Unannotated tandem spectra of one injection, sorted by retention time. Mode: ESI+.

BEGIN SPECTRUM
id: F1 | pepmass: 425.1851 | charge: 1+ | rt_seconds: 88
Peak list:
425.1804=100
319.1017=2
309.0956=2
185.0422=4
157.0475=18
129.0312=2
107.0493=23
END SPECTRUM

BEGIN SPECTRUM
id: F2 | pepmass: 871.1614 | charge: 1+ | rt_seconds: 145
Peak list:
825.1528=16
723.1174=10
705.1099=10
687.1019=6
487.0577=4
433.0451=7
427.0328=16
421.0442=8
415.0370=24
409.0236=25
403.0340=100
397.0217=5
385.0237=64
367.0170=6
287.0446=5
269.0334=5
END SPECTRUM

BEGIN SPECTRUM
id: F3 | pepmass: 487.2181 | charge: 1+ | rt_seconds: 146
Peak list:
487.2159=100
458.9910=3
335.0940=26
334.9414=4
333.0791=24
78.0723=3
END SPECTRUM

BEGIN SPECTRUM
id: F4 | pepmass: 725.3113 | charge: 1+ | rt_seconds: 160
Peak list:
682.7989=4
572.6757=5
357.1465=4
333.1447=7
325.1198=11
315.1358=7
283.1090=7
212.0919=76
204.0659=100
194.0815=79
182.0814=39
172.0395=8
166.0864=8
152.0709=16
END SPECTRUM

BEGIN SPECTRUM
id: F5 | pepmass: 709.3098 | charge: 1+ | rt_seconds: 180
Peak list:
627.2445=6
552.2352=32
520.2082=100
492.2138=6
488.1855=12
367.1294=32
355.1288=15
354.1250=5
339.1350=24
204.0660=6
166.0866=4
END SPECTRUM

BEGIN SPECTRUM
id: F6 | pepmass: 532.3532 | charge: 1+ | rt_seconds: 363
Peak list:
532.3539=29
497.4126=5
487.2980=26
431.2296=43
375.2099=18
375.1704=100
319.1440=5
319.1093=37
263.0479=9
END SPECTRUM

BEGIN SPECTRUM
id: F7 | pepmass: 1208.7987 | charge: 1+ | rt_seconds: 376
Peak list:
259.1696=15
257.1537=100
219.1747=18
215.1433=8
201.0911=65
159.0806=11
END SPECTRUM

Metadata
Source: Cucumis melo
MS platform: Q Exactive
Material: stem 1
Treatment: Bacillus FZB42
Study: bacterized plants
Keywords: Bacterized plants
Repository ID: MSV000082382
